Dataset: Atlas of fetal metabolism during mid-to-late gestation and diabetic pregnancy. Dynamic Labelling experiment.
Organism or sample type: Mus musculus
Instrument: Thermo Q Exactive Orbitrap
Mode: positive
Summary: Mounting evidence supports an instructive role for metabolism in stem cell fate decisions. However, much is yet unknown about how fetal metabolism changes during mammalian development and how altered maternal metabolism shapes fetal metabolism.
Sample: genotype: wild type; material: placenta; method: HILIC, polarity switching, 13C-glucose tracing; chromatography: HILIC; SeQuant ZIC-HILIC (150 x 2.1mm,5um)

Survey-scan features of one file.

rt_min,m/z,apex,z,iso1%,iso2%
5.18,112.087,6.2e4,-,-,-
5.18,213.123,5.7e4,-,-,-
5.18,129.066,5.6e4,-,-,-
5.18,186.076,5.5e4,-,-,-
5.18,140.059,3.7e4,-,-,-
5.18,144.065,3.4e4,-,-,-
5.18,120.081,2.8e4,-,-,-
5.18,113.109,2.4e4,-,-,-
5.18,434.037,1.4e4,-,-,-
5.18,262.164,9.8e3,-,-,-
5.23,204.086,1.0e5,-,-,-
5.23,244.079,8.5e4,1,8,-
5.23,178.086,6.0e4,-,-,-
5.23,217.118,3.2e4,-,-,-
5.23,367.149,2.9e4,-,-,-
5.23,113.000,2.8e4,-,-,-
5.23,199.180,2.2e4,-,-,-
5.23,212.033,1.7e4,-,-,-
5.23,172.152,1.6e4,-,-,-
5.23,110.060,1.3e4,-,-,-
5.23,117.066,1.2e4,-,-,-
5.23,147.080,1.1e4,-,-,-
5.23,168.102,9.7e3,-,-,-
5.29,455.179,9.8e4,1,20,-
5.29,266.074,9.3e4,1,7,-
5.29,144.982,7.1e4,-,-,-
5.29,120.066,4.6e4,-,-,-
5.29,86.060,3.8e4,-,-,-
5.29,111.055,3.6e4,-,-,-
5.29,121.040,3.2e4,-,-,-
5.29,221.113,3.1e4,-,-,-
5.29,232.117,2.8e4,-,-,-
5.29,184.071,2.5e4,-,-,-
5.29,113.048,2.2e4,-,-,-
5.29,170.117,2.2e4,-,-,-
5.29,122.096,1.8e4,-,-,-
5.29,221.092,1.7e4,-,-,-
5.29,158.081,1.5e4,-,-,-
5.29,245.160,1.4e4,-,-,-
5.29,203.102,1.3e4,-,-,-
5.29,282.048,1.3e4,-,-,-
5.29,391.960,1.2e4,-,-,-
5.29,111.044,1.1e4,-,-,-
5.29,226.180,9.8e3,-,-,-
5.29,254.099,9.1e3,-,-,-
5.29,177.054,7.2e3,-,-,-
5.29,200.128,6.8e3,-,-,-
5.35,182.048,3.7e4,-,-,-
5.35,322.186,1.9e4,-,-,-
5.35,192.102,1.5e4,-,-,-
5.35,113.060,1.5e4,-,-,-
5.35,174.998,1.2e4,-,-,-
5.35,177.076,1.1e4,-,-,-
5.35,144.138,9.0e3,-,-,-
5.35,171.138,8.8e3,-,-,-
5.35,237.195,8.1e3,-,-,-
5.35,151.096,7.5e3,-,-,-
5.35,217.081,7.1e3,-,-,-
5.35,163.075,5.3e3,-,-,-
5.40,188.128,1.2e5,1,10,-
5.40,88.076,9.6e4,-,-,-
5.40,194.048,9.0e4,-,-,-
5.40,74.024,6.3e4,-,-,-
5.40,294.180,6.1e4,1,16,-
5.40,274.139,5.6e4,-,-,-
5.40,204.134,4.6e4,-,-,-
5.40,310.139,4.4e4,1,14,-
5.40,146.027,2.9e4,-,-,-
5.40,180.101,2.7e4,-,-,-
5.40,228.123,2.3e4,-,-,-
5.40,154.097,2.2e4,-,-,-
5.40,173.117,1.7e4,-,-,-
5.40,156.065,1.5e4,-,-,-
5.40,112.076,1.3e4,-,-,-
5.40,220.117,1.3e4,-,-,-
5.40,158.027,1.1e4,-,-,-
5.40,255.090,1.1e4,-,-,-
5.40,176.037,9.1e3,-,-,-
5.40,166.107,8.7e3,-,-,-
5.40,270.144,8.4e3,-,-,-
5.40,135.101,8.3e3,-,-,-
5.40,164.092,7.9e3,-,-,-
5.40,292.128,6.8e3,-,-,-
5.40,169.086,6.7e3,-,-,-
5.40,167.106,6.0e3,-,-,-
5.46,127.050,4.9e4,-,-,-
5.46,295.128,4.8e4,-,-,-
5.46,112.108,3.5e4,-,-,-
5.46,257.124,3.0e4,-,-,-
5.46,245.076,2.3e4,-,-,-
5.46,209.055,1.8e4,-,-,-
5.46,197.004,1.4e4,-,-,-
5.46,252.048,1.3e4,-,-,-
5.46,74.097,1.2e4,-,-,-
5.46,209.113,1.2e4,-,-,-
5.46,172.071,9.5e3,-,-,-
5.46,184.133,9.0e3,-,-,-
5.46,246.133,8.8e3,-,-,-
5.46,244.117,8.7e3,-,-,-
5.46,102.128,8.4e3,-,-,-
5.46,139.112,8.1e3,-,-,-
5.46,385.254,7.0e3,-,-,-
5.46,578.272,6.1e3,-,-,-
5.46,108.081,6.0e3,-,-,-
5.46,141.066,5.9e3,-,-,-
5.46,112.120,5.5e3,-,-,-
5.51,227.113,8.3e4,-,-,-
5.51,212.086,6.6e4,1,22,-
5.51,193.094,6.3e4,-,-,-
5.51,153.054,3.8e4,-,-,-
5.51,236.072,3.1e4,-,-,-
5.51,230.138,3.1e4,-,-,-
5.51,175.022,2.7e4,-,-,-
5.51,217.154,2.4e4,-,-,-
5.51,126.055,1.8e4,-,-,-
5.51,366.209,1.4e4,-,-,-
5.51,416.027,1.3e4,-,-,-
5.51,335.195,1.2e4,-,-,-
5.51,159.113,1.1e4,-,-,-
5.51,294.598,1.1e4,-,-,-
5.51,216.030,9.6e3,-,-,-
5.51,212.128,9.2e3,-,-,-
5.51,100.087,7.4e3,-,-,-
5.51,210.112,7.4e3,-,-,-
5.57,88.076,9.6e4,-,-,-
5.57,198.123,8.8e4,-,-,-
5.57,213.094,6.7e4,-,-,-
5.57,162.050,6.6e4,-,-,-
5.57,121.032,4.5e4,-,-,-
5.57,109.076,4.1e4,-,-,-
5.57,196.097,3.9e4,-,-,-
5.57,81.045,3.7e4,-,-,-
5.57,147.076,3.6e4,-,-,-
5.57,158.045,3.6e4,-,-,-
5.57,175.071,3.5e4,-,-,-
5.57,500.296,3.3e4,-,-,-
5.57,96.081,3.1e4,-,-,-
5.57,190.012,2.9e4,-,-,-
5.57,200.121,2.8e4,-,-,-
5.57,257.074,2.7e4,-,-,-
5.57,154.134,2.3e4,-,-,-
5.57,244.111,1.7e4,-,-,-
5.57,197.053,1.5e4,-,-,-
5.57,356.217,1.5e4,-,-,-
5.57,445.137,1.4e4,-,-,-
5.57,174.076,1.4e4,-,-,-
5.57,103.050,1.4e4,-,-,-
5.57,304.175,1.4e4,-,-,-
5.57,150.077,1.4e4,-,-,-
5.57,341.173,1.3e4,-,-,-
5.57,251.054,1.3e4,-,-,-
5.57,144.993,1.2e4,-,-,-
5.57,226.107,1.1e4,-,-,-
5.57,80.050,1.1e4,-,-,-
5.57,396.167,1.0e4,-,-,-
5.57,155.070,7.2e3,-,-,-
5.57,433.330,7.2e3,-,-,-
5.57,234.096,6.3e3,-,-,-
5.57,235.075,5.3e3,-,-,-
5.62,212.084,8.5e4,1,17,-
5.62,84.081,8.2e4,-,-,-
5.62,234.133,8.1e4,-,-,-
5.62,260.196,5.2e4,-,-,-
5.62,155.010,3.7e4,-,-,-
5.62,112.108,3.6e4,-,-,-
5.62,212.108,3.2e4,-,-,-
5.62,400.243,3.0e4,-,-,-
5.62,147.047,3.0e4,-,-,-
5.62,278.123,2.4e4,-,-,-
5.62,168.065,2.1e4,-,-,-
5.62,125.071,1.9e4,-,-,-
5.62,98.984,1.7e4,-,-,-
5.62,291.100,1.6e4,-,-,-
5.62,160.133,1.1e4,-,-,-
5.62,153.102,9.9e3,-,-,-
5.62,167.069,8.6e3,-,-,-
5.62,382.875,7.9e3,-,-,-
5.62,281.112,7.6e3,-,-,-
5.62,140.107,7.5e3,-,-,-
5.62,316.068,7.0e3,-,-,-
5.62,298.096,6.3e3,-,-,-
5.62,186.149,6.1e3,-,-,-
5.62,329.004,5.9e3,-,-,-
5.62,615.988,5.6e3,-,-,-
5.67,216.123,1.1e5,1,10,-
5.67,288.202,9.9e4,1,12,-
5.67,259.128,6.1e4,-,-,-
5.67,167.154,4.8e4,-,-,-
5.67,116.143,3.2e4,-,-,-
5.67,262.090,3.2e4,-,-,-
5.67,234.185,1.5e4,-,-,-
5.67,384.220,1.5e4,-,-,-
5.67,132.065,1.4e4,-,-,-
5.67,199.169,1.3e4,-,-,-
5.67,188.054,1.3e4,-,-,-
5.67,145.097,1.3e4,-,-,-
5.67,107.071,1.3e4,-,-,-
5.67,130.123,9.2e3,-,-,-
5.67,100.112,6.8e3,-,-,-
5.67,151.112,6.7e3,-,-,-
